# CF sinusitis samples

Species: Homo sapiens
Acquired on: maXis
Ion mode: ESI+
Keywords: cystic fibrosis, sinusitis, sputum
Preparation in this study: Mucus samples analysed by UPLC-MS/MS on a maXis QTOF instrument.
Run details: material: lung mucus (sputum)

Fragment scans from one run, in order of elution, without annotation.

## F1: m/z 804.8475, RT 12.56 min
Peak m/z	226.9522	235.1322	258.9306	362.9265	363.9320	369.1942	373.2011	404.9209	430.9207	469.9356	530.8643	634.9150	670.6077	761.5386
Rel. Int.	1.00	0.37	0.41	0.48	0.36	0.40	0.39	0.32	0.90	0.34	0.33	0.55	0.50	0.34

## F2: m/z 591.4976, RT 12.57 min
Peak m/z	158.9739	160.9675	202.9632	208.9553	226.9528	230.9370	253.9716	301.2211	336.9276	362.9370	385.1836	588.7718	589.4089	591.4961
Rel. Int.	0.30	0.23	0.18	0.26	0.28	0.21	0.18	0.20	0.20	0.19	0.20	0.21	0.18	1.00

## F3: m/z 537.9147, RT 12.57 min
Peak m/z	129.9860	135.0049	158.9635	163.9455	197.9747	200.9537	226.9521	282.2811	321.1659	366.8937	366.9224	371.1700	446.3878	536.3131
Rel. Int.	1.00	0.17	0.21	0.18	0.57	0.68	0.27	0.17	0.20	0.17	0.24	0.21	0.17	0.17

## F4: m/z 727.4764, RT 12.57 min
Peak m/z	158.9660	226.9512	330.8933	339.2979	430.9323	434.9367	465.2353	476.1896	591.5034	592.4986	593.5167	685.4418	687.4330	724.5376
Rel. Int.	0.46	0.79	0.22	0.28	0.26	0.23	0.25	0.23	0.93	0.36	0.24	1.00	0.28	0.24

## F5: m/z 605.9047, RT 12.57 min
Peak m/z	123.0381	129.9882	146.9810	158.9678	197.0415	200.9524	226.9535	265.9640	298.9102	329.2373	336.9305	437.1808	502.8803	585.3963
Rel. Int.	0.22	0.43	0.31	0.24	0.26	1.00	0.80	0.50	0.26	0.29	0.44	0.24	0.24	0.26

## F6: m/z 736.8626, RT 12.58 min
Peak m/z	226.9517	229.1747	304.9932	362.9289	363.9320	381.3050	430.9189	431.9327	536.8682	566.8708	584.9004	670.6192	671.6193	702.8864
Rel. Int.	0.96	0.32	0.34	1.00	0.27	0.51	0.33	0.29	0.33	0.33	0.28	0.50	0.28	0.29

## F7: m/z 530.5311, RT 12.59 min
Peak m/z	120.9849	158.9626	172.1100	200.9540	216.9269	226.9527	234.9990	259.9248	331.2301	393.2996	397.2127	521.4405	527.4017	530.5280
Rel. Int.	0.07	0.20	0.07	0.15	0.08	0.30	0.09	0.08	0.07	0.07	0.09	0.07	0.07	1.00

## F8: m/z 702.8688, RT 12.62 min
Peak m/z	158.9632	226.9530	227.9584	294.9414	295.9361	362.9284	430.9178	434.8952	591.5056
Rel. Int.	0.12	1.00	0.06	0.20	0.06	0.27	0.10	0.05	0.05

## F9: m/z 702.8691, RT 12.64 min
Peak m/z	158.9639	226.9534	227.9598	294.9416	296.9486	362.9315	430.9174
Rel. Int.	0.15	1.00	0.07	0.16	0.04	0.26	0.16

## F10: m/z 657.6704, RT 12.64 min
Peak m/z	135.1035	150.1280	151.1272	162.0551	200.9466	226.9518	315.2302	336.9181	366.9016	378.2546	411.2167	448.0670	519.2886	591.4997
Rel. Int.	0.14	1.00	0.12	0.06	0.05	0.13	0.05	0.05	0.06	0.06	0.05	0.05	0.05	0.17

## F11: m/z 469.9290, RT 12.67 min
Peak m/z	129.9870	135.0049	158.9641	197.0135	197.9757	198.0009	200.9572	257.2661	265.9646	319.2641	371.8950	436.2659	467.5020	467.5390
Rel. Int.	1.00	0.20	0.20	0.16	0.22	0.19	0.26	0.26	0.21	0.21	0.21	0.18	0.21	0.18

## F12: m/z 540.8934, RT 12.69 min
Peak m/z	129.9878	135.0015	158.9631	199.9773	200.9537	203.0667	243.9423	254.2878	265.1483	270.9785	271.9889	282.3156	339.1733	538.5969
Rel. Int.	0.35	0.61	0.26	0.22	1.00	0.23	0.25	0.40	0.23	0.41	0.28	0.41	0.32	0.25

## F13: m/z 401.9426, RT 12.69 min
Peak m/z	109.0760	129.9888	150.1272	189.0888	200.9664	246.9292	252.1606	273.1409	283.2650	292.1225	318.1627	329.1471	346.2508	385.2071
Rel. Int.	0.15	1.00	0.17	0.19	0.14	0.14	0.19	0.17	0.32	0.16	0.21	0.13	0.20	0.17

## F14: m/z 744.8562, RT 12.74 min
Peak m/z	184.0751	197.9729	200.9511	216.9240	226.9534	240.2079	265.9615	270.9757	336.9317	362.9268	401.9341	404.9222	441.9626	744.8526
Rel. Int.	0.32	0.31	0.95	0.36	1.00	0.35	0.81	0.47	0.48	0.61	0.51	0.89	0.31	0.54

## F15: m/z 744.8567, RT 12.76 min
Peak m/z	158.9664	200.9562	226.9538	265.9695	294.9402	336.9326	362.9284	404.9145	406.9510	430.9117	469.9200	472.9033	540.8990	608.8837
Rel. Int.	0.46	0.62	0.50	0.68	0.45	0.92	0.52	0.50	0.37	0.43	0.59	1.00	0.77	0.46

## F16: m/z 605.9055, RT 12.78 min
Peak m/z	129.9856	135.0049	141.1645	149.0002	158.9666	200.9554	226.9542	265.9651	268.9404	294.9389	298.9205	336.9283	375.9397	436.8813
Rel. Int.	0.16	0.37	0.15	0.16	0.33	1.00	0.59	0.36	0.29	0.14	0.15	0.25	0.18	0.17

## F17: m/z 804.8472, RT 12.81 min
Peak m/z	106.9518	136.1078	226.9568	294.9349	362.9254	398.8526	445.9506	449.9352	530.8536	532.9144	534.9792	702.8835	770.8445	802.5250
Rel. Int.	0.29	0.36	1.00	0.33	0.28	0.30	0.31	0.31	0.29	0.35	0.29	0.45	0.39	0.40

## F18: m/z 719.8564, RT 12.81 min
Peak m/z	129.9972	158.9678	226.9552	236.9862	242.9287	243.9423	270.9791	311.9279	336.9283	362.9352	375.9349	457.0298	545.2518	680.4917
Rel. Int.	0.24	0.24	1.00	0.26	0.45	0.33	0.55	0.30	0.28	0.29	0.28	0.25	0.23	0.35

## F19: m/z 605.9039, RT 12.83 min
Peak m/z	117.0874	129.9884	158.9673	197.9746	200.9525	226.9541	227.9501	263.1396	265.9644	285.1271	298.9136	336.9286	434.8827	467.2163
Rel. Int.	0.17	0.28	0.14	0.18	1.00	0.33	0.15	0.14	0.69	0.15	0.18	0.21	0.14	0.19

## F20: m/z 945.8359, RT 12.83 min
Peak m/z	158.9638	200.9523	226.9541	265.9600	294.9389	362.9355	430.9123	472.9150	498.9111	537.9299	540.8959	608.8671	676.8519	808.5746
Rel. Int.	0.28	0.33	1.00	0.47	0.51	0.40	0.32	0.65	0.29	0.34	0.37	0.32	0.41	0.30

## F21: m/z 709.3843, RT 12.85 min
Peak m/z	200.9565	226.9552	252.9165	276.9366	311.1319	439.1430	439.1972	446.8630	447.8943	452.8994	456.8384	572.3530	664.4927	709.3815
Rel. Int.	0.33	1.00	0.32	0.34	0.36	0.42	0.48	0.34	0.31	0.42	0.32	0.33	0.32	0.54

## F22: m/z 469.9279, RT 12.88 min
Peak m/z	129.9884	158.9650	179.0719	197.0163	197.9832	200.9535	216.9172	222.8974	265.9591	267.0963	353.1957	372.1215	467.5347	468.2493
Rel. Int.	0.81	0.58	0.35	0.44	0.91	1.00	0.45	0.43	0.43	0.43	0.40	0.33	0.35	0.33

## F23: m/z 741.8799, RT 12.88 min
Peak m/z	135.1251	158.9669	200.9530	216.9416	226.9529	265.9633	294.9438	336.9263	381.3040	401.9413	404.9140	447.9154	472.9134	559.9229
Rel. Int.	0.26	0.62	0.56	0.25	0.99	1.00	0.27	0.56	0.41	0.34	0.25	0.33	0.48	0.26

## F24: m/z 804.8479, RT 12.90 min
Peak m/z	158.9607	214.0900	216.9211	226.9539	362.9222	396.9153	430.9216	446.9009	462.8634	517.0596	566.8829	625.8558	706.3271	738.9764
Rel. Int.	0.35	0.35	0.29	1.00	0.62	0.32	0.52	0.32	0.33	0.30	0.42	0.41	0.32	0.35

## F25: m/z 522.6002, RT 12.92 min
Peak m/z	129.9858	140.9683	158.9664	161.0534	219.1074	226.9492	284.2909	291.1199	293.1745	321.1695	339.1440	473.9383	485.7920	522.5999
Rel. Int.	0.05	0.07	0.10	0.07	0.06	0.06	0.07	0.06	0.07	0.07	0.05	0.06	0.06	1.00

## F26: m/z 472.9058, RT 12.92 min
Peak m/z	129.9891	135.0031	158.9795	200.9520	226.9515	230.9346	265.9582	270.9743	283.1244	293.1609	305.1705	330.8825	373.2357	471.3340
Rel. Int.	0.21	1.00	0.22	0.68	0.27	0.27	0.30	0.21	0.24	0.28	0.20	0.25	0.23	0.36

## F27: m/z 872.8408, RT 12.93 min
Peak m/z	158.9649	226.9523	464.9477	469.9390	473.5614	515.9153	530.8673	605.9098	608.8766	666.8615	761.8187	770.8468	771.2795	771.8711
Rel. Int.	0.47	1.00	0.29	0.26	0.25	0.26	0.25	0.40	0.37	0.31	0.31	0.31	0.26	0.32

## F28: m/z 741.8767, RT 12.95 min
Peak m/z	135.0002	136.1194	153.0529	200.9572	226.9533	265.9636	310.0117	336.9276	362.9247	381.2988	382.2909	404.9136	673.6405	739.4904
Rel. Int.	0.19	0.17	0.18	0.34	0.34	0.36	0.20	1.00	0.31	0.25	0.17	0.40	0.18	0.16

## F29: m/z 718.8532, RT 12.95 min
Peak m/z	226.9517	239.9643	242.9362	310.9277	347.2848	362.9344	378.9168	398.9003	410.9262	422.9178	423.8843	430.9233	446.9006	448.0156
Rel. Int.	1.00	0.29	0.24	0.24	0.23	0.43	0.28	0.23	0.26	0.25	0.24	0.36	0.30	0.28

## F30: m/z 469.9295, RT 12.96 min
Peak m/z	90.9774	123.0425	129.1544	129.9887	131.9994	150.1247	151.0723	158.9633	161.0155	197.9798	200.9533	226.9656	265.9585	336.1927
Rel. Int.	0.32	0.45	0.39	1.00	0.32	0.39	0.32	0.44	0.30	0.42	0.37	0.29	0.56	0.38

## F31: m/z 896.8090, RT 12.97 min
Peak m/z	150.1270	158.9638	200.9551	226.9549	242.9269	247.1075	362.9317	420.8773	430.9227	488.8720	556.8663	624.8428	638.8577	894.5648
Rel. Int.	0.23	0.34	0.30	1.00	0.23	0.30	0.31	0.28	0.29	0.25	0.41	0.39	0.24	0.24

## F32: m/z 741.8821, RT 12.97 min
Peak m/z	158.9638	200.9520	222.8974	226.9537	265.9639	284.9221	311.9360	336.9265	354.9033	382.2909	401.9394	404.9219	430.9130	469.9325
Rel. Int.	0.27	0.45	0.15	1.00	0.67	0.15	0.16	0.55	0.16	0.15	0.27	0.43	0.30	0.16

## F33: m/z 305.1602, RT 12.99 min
Peak m/z	91.0553	173.1219	188.1431	212.2374	213.2493	261.1386	305.1572
Rel. Int.	0.32	0.22	0.41	0.65	0.33	0.32	1.00

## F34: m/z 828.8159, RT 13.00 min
Peak m/z	146.9907	184.0679	226.9511	265.9673	420.8952	430.9176	488.8647	488.9158	490.9245	498.9206	624.8388	624.8853	694.8354	825.7328
Rel. Int.	0.45	0.33	1.00	0.41	0.51	0.40	0.43	0.33	0.33	0.43	0.46	0.38	0.35	0.35

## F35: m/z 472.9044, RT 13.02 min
Peak m/z	116.0581	129.9904	132.9868	134.0215	135.0030	158.9628	200.9545	226.9447	240.9148	262.1527	312.1600	418.2812	429.2442	471.3490
Rel. Int.	0.40	0.34	0.36	0.33	0.89	0.99	1.00	0.64	0.38	0.41	0.35	0.44	0.39	0.36

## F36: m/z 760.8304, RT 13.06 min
Peak m/z	158.9653	184.0764	226.9523	265.9623	276.9299	294.9434	299.0650	362.9318	363.9359	420.8873	430.9149	472.9048	577.5499	669.8647
Rel. Int.	0.33	0.81	1.00	0.20	0.20	0.20	0.20	0.39	0.20	0.39	0.41	0.24	0.20	0.20

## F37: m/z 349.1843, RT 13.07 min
Peak m/z	216.0455	219.0455	231.0707	277.1552	319.1717	332.2197	347.2069	349.1840
Rel. Int.	0.26	0.21	0.24	0.28	0.12	0.11	0.19	1.00

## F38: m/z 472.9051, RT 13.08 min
Peak m/z	129.9912	132.9707	132.9890	135.0034	172.1152	174.9519	175.9563	197.9701	200.9526	240.9210	241.1095	253.0811	314.8804	449.2137
Rel. Int.	0.31	0.16	0.22	0.67	0.19	0.16	0.19	0.19	1.00	0.19	0.19	0.22	0.22	0.16

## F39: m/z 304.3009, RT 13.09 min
Peak m/z	91.0571	161.1216	212.2363	212.7555	216.0572	235.1332	276.1654	287.1537
Rel. Int.	0.60	0.48	1.00	0.24	0.45	0.37	0.40	0.26

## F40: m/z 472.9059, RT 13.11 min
Peak m/z	107.9751	129.9836	135.0022	136.0103	158.9662	197.0191	200.9540	202.9575	226.9509	305.1462	312.8707	334.2942	470.7505	471.3676
Rel. Int.	0.11	0.13	0.14	0.15	0.11	0.11	1.00	0.12	0.22	0.12	0.11	0.12	0.13	0.15

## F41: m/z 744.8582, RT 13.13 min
Peak m/z	90.9755	158.9640	184.0794	200.9532	226.9546	268.9414	336.9305	337.9321	362.9322	404.9153	405.9231	446.9034	472.9052	537.5186
Rel. Int.	0.13	0.20	0.10	0.90	0.43	0.10	1.00	0.15	0.14	0.63	0.13	0.09	0.17	0.10

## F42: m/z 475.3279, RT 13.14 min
Peak m/z	132.9890	135.0039	140.9612	158.9639	174.9519	200.9545	226.9476	230.9255	230.9467	289.1605	305.1531	310.9305	428.2758	475.3286
Rel. Int.	0.03	0.06	0.03	0.07	0.05	0.22	0.07	0.03	0.04	0.04	0.03	0.03	0.03	1.00

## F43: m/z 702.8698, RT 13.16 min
Peak m/z	158.9633	226.9531	294.9427	362.9302	430.9186
Rel. Int.	0.12	1.00	0.15	0.24	0.11

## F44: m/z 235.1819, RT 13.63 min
Peak m/z	123.9692	146.9183	162.8795	166.9188	180.9124	180.9241	182.9356	188.0830	191.9421	198.9289	203.9312	212.9199	213.9241	230.9326
Rel. Int.	0.87	0.67	0.55	0.56	0.55	0.57	0.56	0.62	1.00	0.97	0.57	0.73	0.71	0.59

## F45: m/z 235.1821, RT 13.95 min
Peak m/z	134.9481	160.9127	165.9087	181.9168	182.9544	191.9457	194.9118	198.9280	200.9296	201.9437	205.9769	216.9417	218.9398	230.9225
Rel. Int.	0.74	0.97	0.58	0.88	0.65	0.58	0.80	1.00	0.61	0.56	0.60	0.57	0.99	0.56

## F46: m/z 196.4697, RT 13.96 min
Peak m/z	115.9402	116.9281	123.0823	125.9381	138.9531	139.9499	146.0464	156.9636	157.0102	157.9643	158.9689	174.9493	174.9742	176.9794
Rel. Int.	0.21	0.25	0.19	0.19	0.60	0.37	0.18	0.98	0.18	0.26	0.38	0.19	1.00	0.25
